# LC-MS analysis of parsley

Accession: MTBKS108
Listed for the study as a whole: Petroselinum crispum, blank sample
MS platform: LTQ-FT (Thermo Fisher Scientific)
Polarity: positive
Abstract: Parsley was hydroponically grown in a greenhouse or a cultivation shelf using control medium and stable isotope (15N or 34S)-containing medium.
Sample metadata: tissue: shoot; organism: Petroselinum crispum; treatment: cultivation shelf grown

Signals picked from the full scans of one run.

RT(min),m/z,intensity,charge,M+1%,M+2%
9.86,441.930,2.3e4,-,-,-
9.86,959.671,1.8e4,-,-,-
9.86,750.200,1.8e4,-,-,-
9.86,1122.350,1.7e4,-,-,-
9.86,554.913,1.5e4,-,-,-
9.86,371.958,1.5e4,-,-,-
9.89,483.905,3.3e4,1,24,22
9.89,239.967,2.8e4,-,-,-
9.89,613.875,2.7e4,-,-,-
9.89,562.950,2.6e4,-,-,-
9.89,843.091,2.5e4,-,-,-
9.89,151.035,2.5e4,-,-,-
9.89,690.607,2.4e4,-,-,-
9.89,517.716,2.3e4,-,-,-
9.89,964.818,2.3e4,-,-,-
9.89,962.238,2.2e4,-,-,-
9.89,561.194,2.2e4,-,-,-
9.89,1120.602,1.9e4,-,-,-
9.89,614.737,1.8e4,-,-,-
9.89,1127.626,1.8e4,-,-,-
9.89,502.266,1.8e4,-,-,-
9.89,747.084,1.7e4,-,-,-
9.89,748.639,1.6e4,-,-,-
9.89,1124.103,1.6e4,-,-,-
9.89,967.413,1.5e4,-,-,-
9.89,1381.169,1.5e4,-,-,-
9.93,257.977,1.1e5,1,5,13
9.93,439.932,6.3e4,-,-,-
9.93,369.925,2.2e4,-,-,-
9.93,192.062,2.2e4,-,-,-
9.93,556.859,2.0e4,1,37,31
9.93,612.644,1.8e4,-,-,-
9.93,673.218,1.6e4,-,-,-
9.96,581.564,2.6e4,-,-,-
9.96,213.018,2.4e4,-,-,-
9.96,234.961,2.2e4,-,-,-
9.96,526.179,1.9e4,-,-,-
9.96,442.878,1.6e4,-,-,-
9.96,528.864,1.6e4,-,-,-
9.96,502.260,1.6e4,-,-,-
9.96,736.644,1.5e4,-,-,-
10.00,613.867,2.1e4,-,-,-
10.00,690.597,1.6e4,-,-,-
10.00,649.974,1.6e4,-,-,-
10.03,581.548,1.8e4,-,-,-
10.03,552.470,1.7e4,-,-,-
10.03,649.963,1.6e4,-,-,-
10.70,526.759,8.9e4,-,-,-
10.70,612.719,2.7e4,-,-,-
10.70,444.796,1.5e4,-,-,-
10.73,292.846,1.2e5,-,-,-
10.73,510.785,9.7e4,-,-,-
10.73,794.618,9.6e4,1,8,65
10.73,610.721,7.5e4,-,-,-
10.73,878.581,6.7e4,-,-,-
10.73,442.797,6.5e4,-,-,-
10.73,694.683,6.5e4,1,12,44
10.73,594.747,6.0e4,-,-,-
10.73,678.709,5.9e4,-,-,-
10.73,426.824,5.2e4,-,-,-
10.73,880.579,4.4e4,-,-,-
10.73,778.645,4.2e4,1,21,52
10.73,358.836,3.9e4,-,-,-
10.73,546.729,3.8e4,-,-,-
10.73,342.862,3.6e4,-,-,-
10.73,528.757,3.4e4,-,-,-
10.73,274.874,3.3e4,-,-,-
10.73,762.671,3.2e4,-,-,-
10.73,846.633,2.8e4,-,-,-
10.73,512.784,2.7e4,-,-,-
10.73,862.607,2.5e4,-,-,-
10.73,680.707,2.4e4,-,-,-
10.73,596.746,2.3e4,-,-,-
10.73,764.670,1.9e4,-,-,-
10.73,964.542,1.8e4,-,-,-
10.73,962.543,1.8e4,-,-,-
10.73,864.606,1.7e4,-,-,-
10.73,630.692,1.6e4,-,-,-
10.73,258.900,1.5e4,-,-,-
10.73,714.653,1.5e4,-,-,-
10.77,206.886,1.1e5,-,-,-
10.81,716.613,1.1e5,1,7,57
10.81,800.575,5.9e4,-,-,-
10.81,802.573,3.9e4,-,-,-
10.81,616.678,2.6e4,-,-,-
10.81,886.536,2.4e4,-,-,-
10.81,700.640,2.2e4,-,-,-
10.81,600.704,2.2e4,-,-,-
10.81,684.666,2.1e4,-,-,-
10.85,550.688,1.1e5,1,2,-
10.85,806.532,5.2e4,1,10,68
10.85,532.716,3.4e4,-,-,-
10.85,516.742,3.2e4,-,-,-
10.85,448.754,3.0e4,-,-,-
10.85,432.780,2.5e4,-,-,-
10.85,890.496,2.0e4,-,-,-
10.85,892.493,1.6e4,-,-,-
10.89,212.843,1.2e5,-,-,-
10.89,722.569,9.8e4,1,10,73
10.89,640.606,7.0e4,-,-,-
10.89,622.634,2.7e4,-,-,-
10.89,606.660,2.6e4,-,-,-
10.89,364.792,2.2e4,-,-,-
10.89,429.241,2.0e4,-,-,-
10.89,706.596,2.0e4,1,21,52
10.89,690.623,1.9e4,-,-,-
10.92,638.608,1.3e5,-,-,-
10.92,472.682,1.1e5,-,-,-
10.92,644.565,3.9e4,-,-,-
10.92,438.737,2.7e4,-,-,-
10.92,646.563,2.4e4,-,-,-
10.92,814.487,2.1e4,-,-,-
10.92,812.489,2.1e4,-,-,-
10.92,383.744,1.9e4,-,-,-
10.92,214.841,1.8e4,-,-,-
10.92,467.706,1.5e4,-,-,-
10.96,606.608,7.7e4,-,-,-
10.96,386.723,6.5e4,-,-,-
10.96,298.802,6.0e4,-,-,-
10.96,348.767,5.9e4,-,-,-
10.96,434.726,5.3e4,-,-,-
10.96,538.672,4.2e4,1,10,35
10.96,522.647,4.0e4,-,-,-
10.96,454.711,3.4e4,-,-,-
10.96,608.606,3.0e4,-,-,-
10.96,522.698,2.8e4,-,-,-
10.96,612.617,1.7e4,-,-,-
10.96,728.527,1.7e4,1,28,78
11.00,348.818,1.9e4,-,-,-
11.03,716.613,1.1e5,-,-,-
11.03,718.611,7.0e4,-,-,-
11.03,800.576,6.3e4,-,-,-
11.03,802.573,4.6e4,-,-,-
11.03,884.538,2.9e4,-,-,-
11.03,886.537,2.9e4,-,-,-
11.03,700.640,2.6e4,-,-,-
11.03,784.602,1.9e4,-,-,-
11.03,768.629,1.7e4,-,-,-
11.10,410.987,2.9e4,-,-,-
11.10,494.949,1.7e4,-,-,-
11.14,594.747,7.0e4,-,-,-
11.14,542.829,5.5e4,-,-,-
11.14,336.950,4.9e4,-,-,-
11.14,420.911,4.5e4,-,-,-
11.14,274.874,4.0e4,-,-,-
11.14,504.873,3.9e4,-,-,-
11.14,778.645,3.7e4,1,29,73
11.14,626.791,2.9e4,-,-,-
11.14,710.753,2.7e4,-,-,-
11.14,794.715,2.3e4,-,-,-
11.14,878.678,1.9e4,-,-,-
11.17,510.785,1.2e5,-,-,-
11.17,526.759,1.1e5,1,4,31
11.17,878.581,9.7e4,-,-,-
11.17,610.721,8.7e4,1,10,36
11.17,442.797,8.2e4,-,-,-
11.17,678.709,7.9e4,-,-,-
11.17,694.683,7.4e4,1,15,40
11.17,880.579,6.6e4,1,8,20
11.17,546.729,5.9e4,-,-,-
11.17,358.836,5.3e4,-,-,-
11.17,762.671,4.6e4,1,8,54
11.17,512.784,3.7e4,-,-,-
11.17,462.768,3.6e4,-,-,-
11.17,962.544,3.6e4,1,22,103
11.17,543.737,3.4e4,-,-,-
11.17,208.884,3.4e4,-,-,-
11.17,846.634,3.2e4,1,14,53
11.17,596.746,2.9e4,-,-,-
11.17,680.707,2.8e4,-,-,-
11.17,714.653,2.5e4,-,-,-
11.17,862.608,2.4e4,1,22,89
11.17,798.616,2.3e4,-,-,-
11.17,444.796,2.1e4,-,-,-
11.17,930.596,2.0e4,-,-,-
11.17,669.676,1.6e4,-,-,-
11.17,753.638,1.6e4,1,66,-
11.17,946.571,1.5e4,-,-,-
11.28,596.703,5.8e4,-,-,-
11.28,616.687,3.2e4,-,-,-
11.28,768.638,1.9e4,-,-,-
11.28,668.659,1.5e4,-,-,-
11.32,594.705,1.3e5,-,-,-
11.32,548.699,1.3e5,1,7,39
11.32,684.632,1.2e5,-,-,-
11.32,466.735,1.2e5,-,-,-
11.32,432.747,1.1e5,-,-,-
11.32,382.773,1.1e5,-,-,-
11.32,296.814,8.7e4,-,-,-
11.32,258.858,8.4e4,-,-,-
11.32,394.791,6.2e4,-,-,-
11.32,646.676,5.8e4,-,-,-
11.32,768.595,5.7e4,-,-,-
11.32,678.666,5.2e4,-,-,-
11.32,600.671,5.2e4,-,-,-
11.32,686.630,5.1e4,-,-,-
11.32,344.818,4.9e4,-,-,-
11.32,518.707,4.4e4,-,-,-
11.32,806.550,3.9e4,-,-,-
11.32,212.852,3.9e4,-,-,-
11.32,770.593,3.4e4,-,-,-
11.32,516.751,3.3e4,-,-,-
11.32,432.789,3.2e4,-,-,-
11.32,434.745,3.1e4,-,-,-
11.32,808.549,3.0e4,-,-,-
11.32,890.514,2.9e4,-,-,-
11.32,532.725,2.8e4,-,-,-
11.32,700.649,2.5e4,-,-,-
11.32,648.674,2.5e4,-,-,-
11.32,310.829,2.3e4,-,-,-
11.32,892.511,2.2e4,-,-,-
11.32,448.764,2.0e4,-,-,-
11.32,298.812,1.9e4,-,-,-
11.32,602.669,1.9e4,-,-,-
11.32,602.711,1.7e4,-,-,-
11.32,784.612,1.7e4,-,-,-
11.32,852.599,1.7e4,-,-,-
11.32,686.673,1.6e4,-,-,-
11.32,484.761,1.5e4,-,-,-
11.35,800.585,1.1e5,-,-,-
11.35,634.659,6.9e4,-,-,-
11.35,802.582,6.4e4,1,11,22
11.35,884.547,4.9e4,1,15,84
11.35,600.713,3.8e4,-,-,-
11.35,684.675,3.4e4,-,-,-
11.35,968.510,3.2e4,-,-,-
11.35,970.508,3.0e4,-,-,-
11.35,680.665,2.5e4,-,-,-
11.35,720.619,2.0e4,-,-,-
11.39,630.678,2.0e4,1,55,-
11.39,672.658,1.8e4,1,30,-
11.39,714.639,1.7e4,1,59,-
11.39,629.677,1.6e4,-,-,-
11.39,613.872,1.5e4,-,-,-
11.43,862.610,2.2e4,-,-,-
11.43,864.606,2.0e4,-,-,-
11.46,526.759,9.3e4,-,-,-
11.46,610.721,7.3e4,1,10,35
11.46,694.684,5.4e4,-,-,-
11.46,364.781,4.2e4,-,-,-
11.46,450.741,3.2e4,-,-,-
11.46,778.646,3.0e4,1,36,71
11.46,528.757,2.9e4,-,-,-
11.46,280.819,2.8e4,-,-,-
11.46,784.591,2.7e4,-,-,-
11.46,696.682,2.7e4,-,-,-
11.46,291.851,2.3e4,-,-,-
11.49,532.705,9.5e4,-,-,-
11.49,342.862,8.3e4,-,-,-
11.49,534.702,7.0e4,-,-,-
11.49,616.667,5.8e4,-,-,-
11.49,448.743,5.6e4,-,-,-
11.49,618.664,4.7e4,-,-,-
11.49,700.629,4.4e4,-,-,-
11.49,208.884,4.2e4,-,-,-
11.49,258.900,3.5e4,-,-,-
11.49,702.627,3.3e4,-,-,-
11.49,786.589,2.9e4,-,-,-
11.49,428.822,2.7e4,-,-,-
11.49,868.555,1.9e4,-,-,-
11.49,870.552,1.8e4,-,-,-
11.49,838.602,1.7e4,-,-,-
11.49,366.779,1.5e4,-,-,-
11.52,426.824,1.2e5,-,-,-
11.52,596.746,5.6e4,-,-,-
11.52,848.633,2.9e4,-,-,-
11.55,546.730,1.3e5,-,-,-
11.55,594.747,1.3e5,-,-,-
11.55,964.543,1.1e5,1,10,23
11.55,583.760,1.0e5,-,-,-
11.55,962.544,9.5e4,1,16,-
11.55,630.692,8.1e4,-,-,-
11.55,762.671,7.6e4,1,10,54
11.55,462.768,7.4e4,-,-,-
11.55,846.634,6.1e4,-,-,-
11.55,714.653,6.0e4,1,7,8
11.55,798.617,5.2e4,-,-,-
11.55,751.685,4.6e4,-,-,-
11.55,882.579,4.6e4,-,-,-
11.55,331.875,4.0e4,-,-,-
11.55,669.676,3.8e4,1,66,23
11.55,753.638,3.7e4,1,73,21
11.55,1048.507,3.2e4,1,25,39
11.55,378.806,3.0e4,-,-,-
11.55,930.598,2.5e4,1,26,86
11.55,1046.508,2.5e4,1,34,-
11.55,668.678,2.5e4,-,-,-
11.55,753.683,2.3e4,-,-,-
11.55,835.647,2.3e4,-,-,-
11.55,501.797,2.2e4,-,-,-
11.55,613.861,1.8e4,-,-,-
11.55,581.551,1.8e4,-,-,-
11.55,293.919,1.8e4,-,-,-
11.55,552.475,1.8e4,-,-,-
11.55,517.715,1.7e4,-,-,-
11.55,690.591,1.6e4,-,-,-
11.55,836.603,1.6e4,-,-,-
11.55,737.664,1.6e4,-,-,-
11.55,544.716,1.6e4,-,-,-
11.55,695.683,1.6e4,-,-,-
11.55,649.969,1.6e4,-,-,-
11.55,460.759,1.5e4,-,-,-
11.55,1016.560,1.5e4,-,-,-
11.59,499.799,7.5e4,-,-,-
11.59,667.722,7.2e4,-,-,-
11.59,415.837,4.4e4,-,-,-
11.59,585.758,3.3e4,-,-,-
11.59,669.721,3.2e4,-,-,-
11.59,752.640,2.8e4,-,-,-
11.59,189.160,2.8e4,-,-,-
11.59,837.601,2.5e4,-,-,-
11.59,584.714,2.3e4,-,-,-
11.59,585.713,2.0e4,1,54,-
11.59,797.620,1.7e4,-,-,-
11.59,837.646,1.5e4,-,-,-
11.62,601.771,9.3e4,-,-,-
11.62,517.809,8.1e4,-,-,-
11.62,349.885,4.9e4,-,-,-
11.62,433.847,4.5e4,-,-,-
11.62,603.769,3.4e4,-,-,-
11.62,685.733,3.3e4,-,-,-
11.62,519.807,2.1e4,-,-,-
11.66,302.989,1.2e5,-,-,-
11.66,628.782,6.0e4,-,-,-
11.66,544.820,5.2e4,-,-,-
11.66,376.896,4.7e4,-,-,-
11.66,460.858,4.4e4,-,-,-
11.66,292.935,2.2e4,-,-,-
11.66,546.818,1.5e4,-,-,-
11.69,390.912,1.2e5,-,-,-
11.69,558.836,9.0e4,-,-,-
11.69,642.797,8.2e4,-,-,-
11.69,474.874,7.1e4,-,-,-
11.69,392.910,2.6e4,-,-,-
11.73,306.950,5.6e4,-,-,-
11.73,392.999,3.1e4,-,-,-
11.73,431.939,2.3e4,-,-,-
11.73,465.042,1.9e4,-,-,-
11.76,369.058,1.2e5,-,-,-
11.76,393.982,6.1e4,-,-,-
11.76,406.055,6.1e4,-,-,-
11.76,222.030,6.0e4,-,-,-
11.76,565.106,5.4e4,1,11,-
11.76,356.026,2.3e4,-,-,-
11.76,409.012,1.9e4,-,-,-
11.80,527.149,6.9e4,1,15,-
11.80,705.186,6.4e4,1,21,-
11.80,564.146,6.0e4,1,13,-
11.80,368.099,4.8e4,1,8,-
11.83,813.299,5.0e4,1,23,-
11.83,476.161,4.5e4,1,15,-
11.83,367.140,3.1e4,-,-,-
11.83,330.143,3.0e4,-,-,-
11.83,147.076,1.7e4,-,-,-
11.87,309.058,6.0e4,1,7,6
11.87,462.182,2.9e4,1,14,-
11.91,651.245,7.5e4,1,19,4
11.94,814.281,3.2e4,1,26,-
11.94,491.208,1.5e4,1,15,-
11.98,418.155,1.1e5,1,12,-
11.98,1179.410,7.5e4,1,46,19
11.98,1070.315,3.4e4,1,46,17
11.98,593.054,2.8e4,1,17,-
11.98,408.090,1.7e4,-,-,-
12.01,388.145,8.2e4,1,14,-
12.01,726.265,4.7e4,1,31,-
12.01,295.113,4.6e4,-,-,-
12.01,279.048,2.7e4,-,-,-
12.01,642.130,2.1e4,1,35,-
12.01,691.031,1.6e4,-,-,-
12.01,581.541,1.5e4,-,-,-
12.04,258.110,8.4e4,1,7,-
12.04,148.061,4.8e4,1,7,-
12.04,960.301,3.6e4,1,29,12
12.04,617.168,2.1e4,1,26,-
12.08,148.060,6.7e4,1,5,-
12.08,666.207,3.7e4,1,24,-
12.08,328.124,3.4e4,1,13,-
12.08,358.134,2.4e4,-,-,-
12.08,395.058,1.9e4,1,15,-
12.11,622.217,2.7e4,1,27,-
12.11,221.041,2.4e4,-,-,-
12.11,325.113,2.3e4,-,-,-
12.11,557.110,1.5e4,1,24,-
12.15,851.205,2.4e4,1,36,-
12.15,490.165,2.1e4,1,20,-
12.15,305.134,1.7e4,-,-,-
12.18,517.061,1.8e4,1,15,-
12.18,516.053,1.6e4,-,-,-
12.24,520.186,6.3e4,1,16,-
12.27,417.160,2.6e4,1,18,-
12.27,392.125,2.6e4,2,33,-
12.27,523.206,2.5e4,-,-,-
12.27,301.085,2.1e4,2,19,-
12.27,613.868,1.9e4,-,-,-
12.27,562.950,1.9e4,-,-,-
12.27,964.819,1.8e4,-,-,-
12.27,962.237,1.7e4,-,-,-
12.27,184.089,1.7e4,1,16,-
12.31,418.076,8.2e4,1,12,-
